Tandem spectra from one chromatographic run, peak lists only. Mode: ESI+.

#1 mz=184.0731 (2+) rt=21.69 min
60.081   0.13; 71.073   0.01; 86.096   0.58; 98.984   0.02; 104.107   0.02; 125.000   0.37; 125.107   0.03; 143.010   0.01; 184.073   1.00

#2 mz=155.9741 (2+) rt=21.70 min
70.958   0.03; 82.052   0.01; 83.060   0.03; 88.968   0.01; 93.045   0.02; 95.060   0.07; 110.071   1.00; 111.984   0.03; 132.958   0.08; 150.969   0.08

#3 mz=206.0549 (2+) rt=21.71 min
52.034   0.01; 53.850   0.01; 68.026   0.01; 84.081   0.20; 85.019   0.01; 85.084   0.06; 86.096   0.31; 88.021   0.01; 91.972   0.01; 100.058   0.01; 116.053   0.05; 129.102   0.10; 130.086   0.02; 130.106   0.02; 131.089   0.02; 131.110   0.01; 132.090   0.02; 146.982   1.00; 153.901   0.01; 206.055   0.17; 215.014   0.01; 229.166   0.02

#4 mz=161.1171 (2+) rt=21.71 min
57.070   0.08; 63.477   0.06; 64.393   0.07; 65.158   0.08; 66.368   0.07; 85.739   0.06; 87.044   1.00; 90.435   0.07; 92.186   0.06; 109.401   0.07; 117.220   0.08; 119.968   0.14; 133.101   0.11; 158.548   0.07; 166.983   0.08

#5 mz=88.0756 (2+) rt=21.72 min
56.050   0.01; 60.045   0.01; 70.065   0.26; 71.049   0.01; 72.998   0.04; 88.076   1.00; 107.093   0.01; 107.196   0.01

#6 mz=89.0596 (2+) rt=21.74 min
55.055   0.04; 55.592   0.02; 58.029   0.18; 58.436   0.02; 58.707   0.02; 72.044   0.06; 72.081   0.15; 89.060   1.00; 90.875   0.02; 94.542   0.02; 95.585   0.02; 103.873   0.03; 106.840   0.02; 107.080   0.02; 107.450   0.02; 108.264   0.02; 109.814   0.02

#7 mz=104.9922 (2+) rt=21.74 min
59.049   0.21; 63.430   0.19; 67.704   0.24; 70.240   0.26; 70.753   0.24; 78.915   0.21; 84.441   0.23; 87.044   1.00; 89.510   0.22; 96.284   0.24; 99.107   0.24; 108.578   0.26; 109.507   0.24; 110.022   0.26; 111.082   0.27; 111.174   0.24; 113.184   0.30

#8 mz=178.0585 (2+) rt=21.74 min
52.992   0.01; 56.682   0.01; 57.758   0.02; 63.846   0.02; 65.676   0.01; 79.496   0.01; 81.176   0.02; 86.250   0.02; 88.021   0.18; 95.189   0.02; 96.406   0.02; 113.480   0.02; 118.967   0.09; 131.631   0.02; 132.297   0.02; 133.037   0.21; 135.970   0.02; 154.964   0.03; 155.627   0.02; 163.207   0.02; 178.059   1.00; 199.212   0.02

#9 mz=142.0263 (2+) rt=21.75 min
50.738   0.02; 55.055   0.50; 55.454   0.03; 55.986   0.03; 56.434   0.02; 57.070   1.00; 59.061   0.03; 60.045   0.14; 67.355   0.02; 74.791   0.02; 78.343   0.03; 83.085   0.11; 92.641   0.03; 96.089   0.03; 101.096   0.05; 107.540   0.03; 116.972   0.04; 118.967   0.18; 119.019   0.12; 142.026   0.12; 147.657   0.03; 149.203   0.03

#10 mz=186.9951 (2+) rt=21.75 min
55.054   0.06; 59.990   0.02; 67.054   0.04; 83.085   0.27; 84.081   0.21; 88.021   1.00; 91.623   0.03; 98.984   0.03; 100.254   0.02; 104.992   0.65; 105.048   0.03; 105.865   0.02; 109.101   0.08; 109.671   0.02; 111.226   0.02; 130.086   0.11; 130.105   0.07; 131.215   0.02; 140.995   0.03; 142.068   0.03; 159.117   0.02; 204.922   0.12

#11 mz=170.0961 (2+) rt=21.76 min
59.061   0.03; 68.050   0.04; 70.065   0.06; 72.081   0.02; 83.060   0.01; 92.049   0.08; 93.057   0.08; 96.068   0.02; 97.076   0.01; 109.076   0.12; 111.092   0.47; 112.076   0.02; 124.087   0.56; 125.071   0.02; 152.071   0.02; 170.097   1.00

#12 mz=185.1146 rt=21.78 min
55.964   0.01; 61.084   0.01; 68.997   0.01; 77.004   0.01; 86.096   0.01; 87.059   0.01; 87.100   0.14; 95.945   0.01; 104.940   0.01; 125.000   0.07; 126.003   0.02; 126.111   0.02; 128.114   0.01; 169.164   0.01; 185.115   1.00

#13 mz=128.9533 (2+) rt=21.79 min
55.054   0.01; 58.065   0.01; 61.974   0.01; 62.982   0.26; 68.997   0.01; 69.070   0.01; 72.081   0.01; 73.254   0.01; 74.430   0.01; 78.530   0.01; 83.085   0.01; 84.044   0.04; 84.081   0.36; 95.256   0.01; 95.527   0.01; 101.107   0.01; 106.745   0.01; 111.080   0.01; 111.092   0.01; 112.112   0.16; 128.953   1.00; 139.723   0.01

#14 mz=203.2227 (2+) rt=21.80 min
58.065   0.05; 72.081   0.07; 84.081   0.12; 112.112   0.99; 120.965   0.02; 129.139   1.00; 203.223   0.05

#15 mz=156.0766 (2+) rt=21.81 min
70.958   0.02; 82.052   0.01; 83.060   0.03; 93.045   0.01; 95.060   0.06; 110.071   1.00; 111.984   0.02; 132.958   0.05; 150.969   0.05; 156.077   0.20

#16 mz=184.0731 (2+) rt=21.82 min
60.081   0.13; 71.073   0.01; 86.096   0.61; 98.984   0.02; 104.107   0.02; 125.000   0.41; 125.107   0.04; 184.073   1.00

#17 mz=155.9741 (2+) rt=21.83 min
70.958   0.02; 82.052   0.01; 83.060   0.03; 93.045   0.01; 95.060   0.06; 110.071   1.00; 111.984   0.02; 132.958   0.05; 150.969   0.07

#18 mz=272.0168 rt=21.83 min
70.065   0.02; 83.060   0.03; 156.991   0.08; 159.006   0.08; 165.991   0.12; 166.999   0.01; 168.007   1.00; 168.991   0.25; 172.986   0.03; 175.119   0.01; 181.986   0.15; 184.001   0.09; 186.017   0.24; 196.013   0.47; 199.997   0.01; 272.017   0.03

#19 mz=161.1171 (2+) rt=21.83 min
50.562   0.05; 54.072   0.05; 54.997   0.05; 55.055   0.05; 57.070   0.14; 57.817   0.05; 59.983   0.05; 62.958   0.06; 66.300   0.07; 70.520   0.07; 70.826   0.06; 79.566   0.06; 87.044   1.00; 119.968   0.11; 120.863   0.06; 126.493   0.07; 127.454   0.06; 133.065   0.10

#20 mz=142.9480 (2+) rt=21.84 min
55.054   0.20; 55.958   0.08; 57.070   0.22; 58.073   0.12; 59.061   0.11; 71.060   0.18; 83.085   0.20; 84.081   0.10; 92.495   0.08; 96.081   0.12; 97.065   0.08; 97.101   0.15; 100.112   0.08; 100.429   0.08; 102.467   0.08; 107.092   0.08; 117.719   0.09; 124.937   0.69; 125.107   1.00; 126.666   0.08; 130.469   0.09; 142.948   0.54

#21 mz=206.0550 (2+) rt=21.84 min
59.926   0.01; 76.797   0.02; 78.045   0.02; 83.163   0.02; 84.081   0.09; 86.096   0.35; 91.885   0.02; 98.489   0.02; 116.053   0.04; 137.823   0.02; 139.894   0.02; 146.982   1.00; 164.402   0.02; 166.794   0.02; 184.900   0.02; 188.031   0.02; 206.055   0.17; 223.776   0.02; 227.058   0.02

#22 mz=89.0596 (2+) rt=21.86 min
55.054   0.03; 57.194   0.02; 57.298   0.02; 58.029   0.14; 65.708   0.02; 71.068   0.03; 71.342   0.03; 72.044   0.13; 72.081   0.07; 81.490   0.02; 82.448   0.03; 89.060   1.00; 92.629   0.03; 95.913   0.03; 97.264   0.03; 100.830   0.03; 105.237   0.03

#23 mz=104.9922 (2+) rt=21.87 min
52.293   0.21; 57.154   0.19; 61.467   0.22; 61.586   0.21; 65.598   0.23; 68.217   0.26; 78.385   0.22; 80.549   0.20; 87.044   1.00; 95.049   0.32; 108.482   0.24; 110.575   0.21; 122.048   0.23

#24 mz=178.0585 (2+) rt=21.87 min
56.575   0.02; 65.280   0.02; 69.112   0.02; 69.538   0.02; 71.338   0.02; 79.788   0.02; 88.022   0.17; 91.947   0.02; 95.389   0.02; 101.594   0.02; 106.076   0.02; 118.443   0.02; 118.592   0.02; 118.967   0.12; 126.927   0.02; 133.037   0.29; 152.978   0.02; 154.965   0.03; 158.564   0.02; 161.509   0.02; 178.059   1.00; 185.608   0.02

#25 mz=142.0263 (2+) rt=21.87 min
55.055   0.40; 57.070   1.00; 58.060   0.02; 60.045   0.06; 76.485   0.02; 78.374   0.03; 80.461   0.03; 83.085   0.13; 107.475   0.02; 108.853   0.02; 116.972   0.03; 118.967   0.19; 119.019   0.12; 122.825   0.03; 127.018   0.03; 129.795   0.03; 137.029   0.03; 142.026   0.13

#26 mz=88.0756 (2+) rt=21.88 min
60.045   0.01; 70.065   0.27; 71.049   0.01; 72.998   0.04; 88.076   1.00

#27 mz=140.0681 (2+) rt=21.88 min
53.010   0.01; 56.965   0.02; 58.029   0.01; 74.096   0.45; 75.462   0.01; 82.715   0.01; 93.438   0.01; 98.060   0.02; 98.123   0.01; 98.975   0.12; 98.984   0.02; 99.055   0.01; 105.262   0.01; 112.656   0.01; 114.089   0.09; 116.972   0.14; 116.986   0.13; 121.200   0.01; 133.181   0.01; 134.996   0.09; 140.068   1.00; 152.072   0.01

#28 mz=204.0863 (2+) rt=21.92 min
61.029   0.02; 75.055   0.02; 84.044   0.29; 84.081   1.00; 96.044   0.02; 97.028   0.02; 98.060   0.03; 101.107   0.06; 113.115   0.01; 126.055   0.28; 129.102   0.79; 130.086   0.57; 130.142   0.02; 138.055   0.26; 139.087   0.03; 141.102   0.10; 144.065   0.09; 147.113   0.33; 168.066   0.02; 169.097   0.05; 186.124   0.04; 187.107   0.08

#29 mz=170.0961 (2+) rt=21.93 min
59.061   0.03; 68.050   0.04; 70.065   0.08; 72.081   0.03; 83.060   0.01; 92.049   0.08; 93.057   0.07; 96.068   0.02; 97.076   0.01; 109.076   0.11; 111.092   0.55; 112.076   0.02; 124.087   0.61; 125.071   0.01; 152.071   0.02; 170.097   1.00

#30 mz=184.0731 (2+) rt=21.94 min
60.081   0.12; 71.073   0.01; 84.081   0.01; 86.096   0.59; 98.984   0.02; 104.107   0.02; 125.000   0.41; 125.107   0.05; 184.073   1.00

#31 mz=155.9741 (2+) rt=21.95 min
70.958   0.02; 83.060   0.03; 93.045   0.02; 95.060   0.07; 110.071   1.00; 111.984   0.02; 132.958   0.05; 150.969   0.07

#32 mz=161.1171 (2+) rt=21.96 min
51.082   0.05; 52.823   0.04; 55.055   0.05; 57.070   0.07; 59.049   0.07; 60.479   0.05; 60.493   0.05; 66.887   0.05; 75.514   0.07; 81.732   0.06; 85.660   0.05; 87.044   1.00; 88.470   0.06; 95.257   0.06; 109.461   0.06; 113.450   0.08; 115.543   0.06; 119.968   0.09; 133.065   0.10; 163.564   0.06

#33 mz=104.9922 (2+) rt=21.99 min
51.659   0.19; 52.948   0.19; 53.791   0.22; 54.510   0.18; 62.185   0.19; 68.538   0.21; 87.044   1.00; 88.076   0.30; 93.140   0.24; 95.049   0.26; 96.408   0.23; 101.063   0.26; 118.405   0.23

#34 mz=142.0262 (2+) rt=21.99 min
52.906   0.02; 54.522   0.02; 55.055   0.39; 57.070   1.00; 59.049   0.05; 60.045   0.10; 64.127   0.02; 83.085   0.12; 83.961   0.02; 84.823   0.02; 92.181   0.03; 98.436   0.03; 99.037   0.02; 101.096   0.03; 112.223   0.02; 114.092   0.03; 118.073   0.03; 118.967   0.21; 119.019   0.16; 120.472   0.03; 142.026   0.12; 160.046   0.03

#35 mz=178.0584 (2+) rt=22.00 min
50.044   0.03; 53.885   0.03; 59.502   0.03; 63.079   0.03; 65.285   0.03; 78.913   0.03; 88.021   0.28; 89.412   0.03; 91.893   0.04; 102.091   0.04; 114.635   0.04; 116.037   0.05; 118.967   0.30; 121.648   0.04; 133.037   0.30; 133.991   0.05; 135.970   0.04; 152.717   0.04; 154.964   0.15; 158.933   0.03; 178.059   1.00

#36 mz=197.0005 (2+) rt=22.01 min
66.877   0.02; 68.190   0.02; 70.958   0.12; 72.937   0.03; 74.978   0.02; 76.578   0.02; 88.968   0.02; 89.533   0.02; 90.947   0.02; 108.421   0.02; 111.984   0.60; 113.964   0.02; 114.186   0.02; 117.313   0.02; 129.921   0.02; 129.995   0.22; 132.958   0.56; 150.969   1.00; 155.974   0.66; 160.025   0.02; 163.029   0.02; 173.985   0.64

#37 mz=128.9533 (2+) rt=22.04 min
55.054   0.02; 60.600   0.01; 62.982   0.26; 68.997   0.01; 69.070   0.02; 71.049   0.01; 71.179   0.01; 83.085   0.02; 84.044   0.01; 84.081   0.07; 108.002   0.01; 111.693   0.01; 112.112   0.07; 114.200   0.01; 115.236   0.01; 121.895   0.01; 126.046   0.01; 128.953   1.00; 131.253   0.01; 140.705   0.01; 141.807   0.01; 144.813   0.01

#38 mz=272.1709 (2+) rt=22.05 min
60.056   0.08; 70.065   0.55; 83.060   0.04; 112.087   0.07; 115.087   0.07; 116.071   0.08; 140.082   0.10; 156.991   0.09; 158.092   0.12; 159.006   0.07; 165.991   0.13; 168.007   1.00; 168.991   0.26; 175.119   0.86; 181.986   0.13; 184.001   0.12; 186.017   0.21; 196.013   0.37; 213.123   0.04; 254.161   0.04; 255.145   0.11; 272.171   0.34

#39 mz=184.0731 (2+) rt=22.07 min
60.081   0.13; 71.073   0.02; 84.081   0.01; 86.096   0.55; 96.081   0.01; 98.984   0.02; 104.107   0.02; 125.000   0.41; 125.107   0.07; 184.073   1.00

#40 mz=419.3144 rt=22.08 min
57.070   0.50; 71.086   1.00; 85.101   0.47; 149.023   0.89

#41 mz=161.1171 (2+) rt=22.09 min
50.975   0.05; 51.451   0.06; 52.074   0.05; 52.438   0.05; 53.674   0.06; 57.070   0.10; 72.291   0.06; 81.696   0.07; 84.857   0.06; 87.044   1.00; 96.001   0.06; 111.242   0.07; 115.921   0.07; 118.968   0.07; 119.086   0.07; 119.412   0.05; 119.967   0.09; 119.971   0.14; 133.065   0.28; 133.459   0.06; 135.030   0.06; 179.176   0.06

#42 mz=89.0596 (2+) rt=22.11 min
53.373   0.02; 56.349   0.03; 58.029   0.18; 70.039   0.02; 71.068   0.04; 72.044   0.15; 72.081   0.12; 72.736   0.03; 73.273   0.03; 76.771   0.03; 77.680   0.03; 89.060   1.00; 98.964   0.03

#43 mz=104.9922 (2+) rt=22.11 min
69.543   0.21; 77.956   0.21; 80.276   0.19; 87.044   1.00; 95.049   0.32; 98.429   0.21; 99.522   0.22; 100.227   0.20; 102.045   0.22

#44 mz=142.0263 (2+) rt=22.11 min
55.055   0.38; 57.070   1.00; 57.768   0.02; 59.930   0.03; 60.045   0.12; 64.842   0.03; 68.237   0.02; 81.355   0.02; 83.085   0.10; 100.545   0.02; 101.096   0.03; 116.972   0.03; 118.616   0.02; 118.967   0.11; 119.019   0.10; 124.249   0.02; 125.958   0.03; 130.479   0.02; 136.440   0.03; 137.030   0.05; 142.026   0.11; 151.682   0.02

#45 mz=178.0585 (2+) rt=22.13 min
77.215   0.04; 87.506   0.04; 88.021   0.45; 96.030   0.04; 111.923   0.04; 112.235   0.04; 118.967   0.48; 120.246   0.05; 120.966   0.06; 133.032   0.06; 133.037   0.28; 133.991   0.07; 135.063   0.04; 136.121   0.04; 140.760   0.04; 142.206   0.04; 147.123   0.04; 150.498   0.04; 154.039   0.04; 154.965   0.08; 156.531   0.04; 178.059   1.00

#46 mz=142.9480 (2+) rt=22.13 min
54.307   0.05; 55.054   0.11; 56.058   0.06; 57.070   0.08; 59.061   0.07; 61.832   0.05; 71.060   0.12; 79.795   0.06; 81.070   0.06; 83.085   0.10; 84.081   0.08; 85.065   0.06; 92.377   0.06; 96.081   0.08; 97.101   0.31; 116.373   0.06; 124.937   1.00; 125.096   0.08; 125.107   0.62; 129.424   0.07; 133.449   0.06; 142.948   0.53

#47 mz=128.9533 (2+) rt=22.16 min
53.871   0.01; 55.054   0.01; 59.930   0.01; 62.982   0.26; 68.472   0.01; 68.997   0.01; 69.070   0.01; 83.060   0.01; 83.085   0.01; 84.044   0.02; 84.081   0.06; 88.076   0.01; 93.668   0.01; 100.929   0.01; 111.080   0.01; 111.092   0.01; 112.112   0.06; 117.540   0.01; 119.905   0.01; 126.269   0.01; 128.953   1.00; 133.294   0.01

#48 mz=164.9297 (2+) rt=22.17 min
51.839   0.01; 56.364   0.01; 57.070   0.03; 58.074   0.01; 59.645   0.01; 62.982   0.43; 67.613   0.01; 69.033   0.02; 89.060   0.02; 91.018   0.01; 91.064   0.02; 91.146   0.01; 95.086   0.01; 106.620   0.01; 110.536   0.01; 119.019   0.06; 119.085   0.01; 123.080   0.02; 131.200   0.01; 142.035   0.08; 152.622   0.01; 164.930   1.00

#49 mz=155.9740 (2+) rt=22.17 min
70.958   0.02; 82.052   0.01; 83.060   0.03; 88.968   0.01; 93.045   0.02; 95.060   0.07; 110.071   1.00; 111.984   0.02; 132.958   0.06; 150.969   0.09

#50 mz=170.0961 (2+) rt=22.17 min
59.061   0.03; 68.050   0.03; 70.065   0.07; 72.081   0.01; 83.060   0.01; 90.275   0.01; 92.049   0.09; 93.057   0.09; 96.068   0.01; 109.076   0.07; 111.092   0.46; 112.076   0.01; 124.087   0.36; 152.071   0.03; 170.097   1.00

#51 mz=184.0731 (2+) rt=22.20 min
60.081   0.12; 84.081   0.02; 86.096   0.55; 98.984   0.03; 104.107   0.01; 125.000   0.39; 125.107   0.07; 179.118   0.01; 184.073   1.00

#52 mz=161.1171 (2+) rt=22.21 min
57.070   0.04; 57.745   0.03; 58.720   0.04; 60.148   0.04; 63.396   0.03; 78.386   0.03; 82.653   0.04; 84.163   0.04; 87.044   1.00; 97.814   0.03; 98.405   0.03; 102.055   0.05; 119.967   0.07; 122.932   0.04; 129.743   0.04; 133.065   0.04; 142.791   0.04; 164.626   0.04; 168.385   0.04; 168.941   0.04; 175.112   0.04; 175.269   0.04

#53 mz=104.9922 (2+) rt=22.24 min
53.368   0.16; 59.671   0.13; 61.029   0.35; 61.092   0.16; 63.042   0.18; 63.522   0.16; 87.044   1.00; 90.424   0.20; 92.293   0.19; 95.049   0.18

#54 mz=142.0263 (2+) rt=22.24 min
55.055   0.38; 57.070   1.00; 58.026   0.03; 60.045   0.06; 82.971   0.02; 83.085   0.07; 91.620   0.06; 93.763   0.03; 96.507   0.03; 99.160   0.02; 101.096   0.04; 103.467   0.02; 108.260   0.03; 116.811   0.03; 118.967   0.19; 119.019   0.16; 142.026   0.15

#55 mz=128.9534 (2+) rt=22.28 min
55.054   0.02; 55.235   0.01; 57.501   0.01; 62.982   0.25; 67.957   0.01; 68.997   0.01; 69.070   0.01; 71.049   0.03; 71.726   0.01; 83.085   0.01; 83.716   0.01; 84.044   0.03; 84.081   0.06; 96.245   0.01; 104.938   0.01; 111.091   0.01; 112.112   0.07; 128.953   1.00; 145.703   0.01; 148.250   0.01

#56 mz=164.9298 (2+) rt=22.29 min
55.055   0.01; 57.070   0.01; 61.011   0.02; 62.982   0.38; 73.255   0.01; 77.695   0.01; 95.085   0.02; 105.070   0.01; 105.099   0.01; 109.101   0.02; 119.019   0.05; 119.085   0.01; 123.044   0.01; 123.632   0.01; 123.981   0.01; 132.409   0.01; 141.402   0.01; 142.035   0.08; 159.873   0.01; 164.930   1.00; 169.878   0.01; 181.331   0.01

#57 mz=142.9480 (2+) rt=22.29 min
55.055   0.08; 57.070   0.04; 58.073   0.07; 59.049   0.04; 59.061   0.07; 71.060   0.08; 81.635   0.04; 83.085   0.09; 84.081   0.09; 97.065   0.06; 97.101   0.08; 102.091   0.05; 116.909   0.04; 119.133   0.04; 120.128   0.05; 120.500   0.04; 124.938   1.00; 125.107   0.52; 126.530   0.04; 142.948   0.44; 156.197   0.04; 161.772   0.04

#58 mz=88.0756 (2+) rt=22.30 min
56.050   0.01; 60.045   0.02; 70.065   0.28; 71.049   0.01; 71.060   0.01; 72.998   0.03; 88.076   1.00

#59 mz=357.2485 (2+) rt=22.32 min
56.050   0.02; 60.081   0.03; 70.065   0.16; 72.081   0.34; 84.081   0.28; 101.107   0.05; 102.055   0.05; 112.050   0.33; 124.076   0.15; 129.102   0.05; 142.086   0.30; 152.071   0.09; 168.089   0.03; 170.081   0.08; 179.118   0.03; 207.112   0.03; 224.139   0.03; 229.154   0.29; 242.150   0.10; 270.181   0.04; 298.176   0.05; 357.249   1.00

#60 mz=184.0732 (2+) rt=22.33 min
60.081   0.12; 65.558   0.01; 71.073   0.01; 84.081   0.01; 84.618   0.01; 86.096   0.52; 89.068   0.01; 91.624   0.01; 96.081   0.01; 98.984   0.01; 103.813   0.01; 103.841   0.01; 104.209   0.01; 113.106   0.01; 125.000   0.33; 125.107   0.12; 126.556   0.01; 142.948   0.01; 148.484   0.01; 184.073   1.00; 191.885   0.01; 196.991   0.01

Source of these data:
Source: Mus musculus
MS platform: Thermo Exactive Plus Orbitrap
Run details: time: 9 h; genotype: wild type; material: bone marrow-derived macrophages; method: HILIC, positive mode; treatment: cystine starvation plus LPS; chromatography: HILIC; XBridge BEH Amide (150 x 2.1mm, 2.5um)
Dataset: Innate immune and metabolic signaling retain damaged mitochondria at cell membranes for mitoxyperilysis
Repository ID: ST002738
